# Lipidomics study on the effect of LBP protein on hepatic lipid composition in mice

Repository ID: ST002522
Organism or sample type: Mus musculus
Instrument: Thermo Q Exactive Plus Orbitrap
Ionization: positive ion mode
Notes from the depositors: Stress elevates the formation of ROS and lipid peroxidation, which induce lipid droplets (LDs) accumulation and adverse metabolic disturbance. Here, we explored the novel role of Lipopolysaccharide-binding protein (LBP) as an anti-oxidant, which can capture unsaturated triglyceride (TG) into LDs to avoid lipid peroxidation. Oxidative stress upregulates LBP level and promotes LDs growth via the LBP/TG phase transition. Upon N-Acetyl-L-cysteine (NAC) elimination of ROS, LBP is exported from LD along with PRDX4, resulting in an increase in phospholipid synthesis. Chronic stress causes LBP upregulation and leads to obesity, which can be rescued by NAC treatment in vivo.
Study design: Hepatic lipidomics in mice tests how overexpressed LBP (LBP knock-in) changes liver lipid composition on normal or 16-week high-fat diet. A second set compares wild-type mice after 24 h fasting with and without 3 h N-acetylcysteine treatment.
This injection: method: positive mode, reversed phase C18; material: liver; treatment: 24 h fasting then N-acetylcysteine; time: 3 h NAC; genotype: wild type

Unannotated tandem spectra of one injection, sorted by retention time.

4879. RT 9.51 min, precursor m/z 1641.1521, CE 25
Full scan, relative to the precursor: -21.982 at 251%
m=184.0727 i=9999, m=834.5985 i=649, m=835.6013 i=642, m=806.5668 i=629, m=807.5701 i=626,
m=185.0761 i=563, m=86.0967 i=464, m=1641.1682 i=294, m=124.9995 i=206, m=198.0885 i=183,
m=104.1071 i=109

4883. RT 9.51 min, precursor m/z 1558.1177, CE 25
m=184.0728 i=9999, m=835.6017 i=1300, m=834.5986 i=1122, m=185.0761 i=612, m=86.0967 i=324,
m=124.9995 i=193

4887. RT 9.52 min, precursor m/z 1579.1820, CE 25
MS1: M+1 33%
m=184.0728 i=9999, m=744.5886 i=760, m=745.5917 i=679, m=185.0761 i=656, m=835.6024 i=496,
m=834.5992 i=424, m=86.0968 i=396, m=1579.1831 i=378, m=198.0886 i=181, m=124.9996 i=170,
m=104.1071 i=123

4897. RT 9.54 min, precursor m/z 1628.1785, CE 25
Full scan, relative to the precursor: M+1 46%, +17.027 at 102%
m=184.0728 i=9999, m=794.6031 i=879, m=834.5988 i=738, m=835.6025 i=476, m=185.0761 i=425,
m=86.0968 i=381, m=836.6071 i=274, m=124.9995 i=200, m=1628.1978 i=174, m=104.1070 i=114,
m=198.0892 i=111

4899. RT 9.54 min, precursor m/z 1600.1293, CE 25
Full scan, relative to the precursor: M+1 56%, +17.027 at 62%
m=184.0728 i=9999, m=834.5985 i=2008, m=86.0967 i=409, m=835.6034 i=402, m=185.0761 i=318,
m=836.6062 i=238, m=124.9997 i=183

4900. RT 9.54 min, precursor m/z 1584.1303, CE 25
m=184.0728 i=9999, m=835.6017 i=1200, m=834.5987 i=1088, m=185.0761 i=599, m=86.0967 i=328,
m=124.9996 i=191

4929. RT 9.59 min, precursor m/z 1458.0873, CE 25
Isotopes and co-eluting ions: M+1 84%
m=184.0729 i=9999, m=734.5679 i=2710, m=86.0968 i=265, m=124.9998 i=125

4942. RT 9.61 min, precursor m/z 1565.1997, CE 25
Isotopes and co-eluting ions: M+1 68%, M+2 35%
m=184.0728 i=9999, m=834.5991 i=835, m=731.6049 i=394, m=86.0968 i=374, m=124.9996 i=184,
m=1565.1984 i=182, m=104.1071 i=165, m=198.0886 i=127, m=1017.6656 i=107

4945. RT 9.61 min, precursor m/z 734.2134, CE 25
m=184.0730 i=9999, m=86.0968 i=384, m=124.9996 i=170

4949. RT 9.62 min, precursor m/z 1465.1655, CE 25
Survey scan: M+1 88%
m=184.0729 i=9999, m=734.5682 i=932, m=731.6054 i=518, m=86.0968 i=307, m=1465.1672 i=307,
m=124.9997 i=154, m=104.1072 i=154, m=917.6335 i=153, m=198.0887 i=129

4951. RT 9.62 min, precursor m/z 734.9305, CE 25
m=184.0730 i=9999, m=86.0968 i=426, m=124.9998 i=197

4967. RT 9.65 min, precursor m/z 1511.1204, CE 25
m=184.0729 i=9999, m=760.5839 i=1277, m=761.5873 i=1267, m=185.0763 i=647, m=86.0968 i=292,
m=124.9997 i=157, m=734.5675 i=149, m=735.5712 i=126

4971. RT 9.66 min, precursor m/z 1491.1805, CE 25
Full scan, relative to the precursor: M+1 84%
m=184.0728 i=9999, m=760.5836 i=896, m=731.6053 i=513, m=86.0968 i=334, m=1491.1836 i=301,
m=104.1072 i=173, m=124.9997 i=155, m=943.6497 i=148, m=198.0886 i=128

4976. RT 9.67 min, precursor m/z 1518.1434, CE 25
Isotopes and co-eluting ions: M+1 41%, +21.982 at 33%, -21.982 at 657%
m=184.0729 i=9999, m=758.5677 i=1131, m=760.5837 i=1113, m=1518.1477 i=537, m=86.0968 i=429,
m=198.0887 i=217, m=124.9997 i=153, m=783.5679 i=119, m=185.0763 i=117, m=784.5774 i=108,
m=146.9814 i=102, m=104.1071 i=101

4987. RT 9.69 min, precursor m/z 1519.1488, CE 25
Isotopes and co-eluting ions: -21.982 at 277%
m=184.0730 i=9999, m=760.5839 i=1112, m=185.0763 i=471, m=761.5875 i=466, m=759.5716 i=457,
m=1519.1486 i=451, m=758.5681 i=446, m=86.0969 i=378, m=198.0887 i=198, m=124.9998 i=151,
m=104.1072 i=103

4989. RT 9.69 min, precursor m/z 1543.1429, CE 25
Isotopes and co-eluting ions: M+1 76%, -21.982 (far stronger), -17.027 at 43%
m=184.0730 i=9999, m=782.5663 i=3159, m=783.5698 i=2912, m=146.9815 i=1514, m=599.5005 i=1288,
m=723.4930 i=1089, m=86.0969 i=959, m=724.4961 i=951, m=600.5035 i=934, m=1543.1489 i=914,
m=185.0763 i=674, m=760.5841 i=607, m=761.5867 i=567, m=577.5179 i=385, m=198.0888 i=349,
m=578.5218 i=323, m=124.9998 i=152, m=104.1073 i=106, m=775.6042 i=106

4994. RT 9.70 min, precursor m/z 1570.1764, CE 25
m=184.0729 i=9999, m=185.0760 i=605, m=811.6025 i=531, m=760.5840 i=521, m=761.5875 i=475,
m=810.5994 i=464, m=86.0968 i=421, m=198.0887 i=197, m=124.9997 i=189

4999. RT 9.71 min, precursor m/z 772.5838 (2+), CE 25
m=184.0731 i=9999, m=772.5861 i=1157, m=86.0969 i=304, m=185.0768 i=203, m=196.0733 i=153,
m=125.0001 i=133, m=146.9816 i=115, m=313.2733 i=104

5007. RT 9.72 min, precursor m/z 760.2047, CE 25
m=184.0730 i=9999, m=86.0968 i=416, m=124.9998 i=221

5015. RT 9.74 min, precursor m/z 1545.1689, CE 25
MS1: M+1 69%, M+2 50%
m=184.0730 i=9999, m=185.0763 i=658, m=734.5687 i=635, m=811.6028 i=604, m=810.5999 i=521,
m=735.5719 i=513, m=1545.1655 i=466, m=86.0969 i=391, m=198.0887 i=184, m=124.9997 i=161

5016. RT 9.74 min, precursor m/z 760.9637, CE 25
m=184.0730 i=9999, m=86.0968 i=439, m=124.9997 i=214

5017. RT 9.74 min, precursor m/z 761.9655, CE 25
m=184.0731 i=9999, m=185.0764 i=1410, m=86.0969 i=420, m=124.9998 i=230

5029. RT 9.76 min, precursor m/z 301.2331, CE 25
m=222.0107 i=9999, m=144.8797 i=8067, m=128.0380 i=7797, m=176.0927 i=7346

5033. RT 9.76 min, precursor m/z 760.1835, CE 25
m=184.0729 i=9999, m=86.0969 i=342, m=124.9996 i=184

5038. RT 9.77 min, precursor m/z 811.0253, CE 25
m=184.0729 i=9999, m=86.0968 i=489, m=124.9997 i=251

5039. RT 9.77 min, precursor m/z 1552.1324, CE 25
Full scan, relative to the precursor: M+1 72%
m=184.0729 i=9999, m=760.5835 i=2379, m=810.5994 i=324, m=86.0968 i=293, m=124.9997 i=159

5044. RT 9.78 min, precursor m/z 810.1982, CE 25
m=184.0730 i=9999, m=86.0968 i=510, m=124.9998 i=252

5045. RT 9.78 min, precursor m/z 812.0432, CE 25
m=184.0729 i=9999, m=185.0763 i=1222, m=86.0968 i=492, m=124.9996 i=276

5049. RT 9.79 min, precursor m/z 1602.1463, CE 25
m=184.0729 i=9999, m=811.6024 i=1267, m=810.5995 i=1214, m=185.0761 i=569, m=86.0968 i=334,
m=124.9997 i=196

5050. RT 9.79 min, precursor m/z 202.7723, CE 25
m=98.2698 i=9999, m=129.9384 i=9970, m=75.2465 i=9413, m=79.9483 i=8359
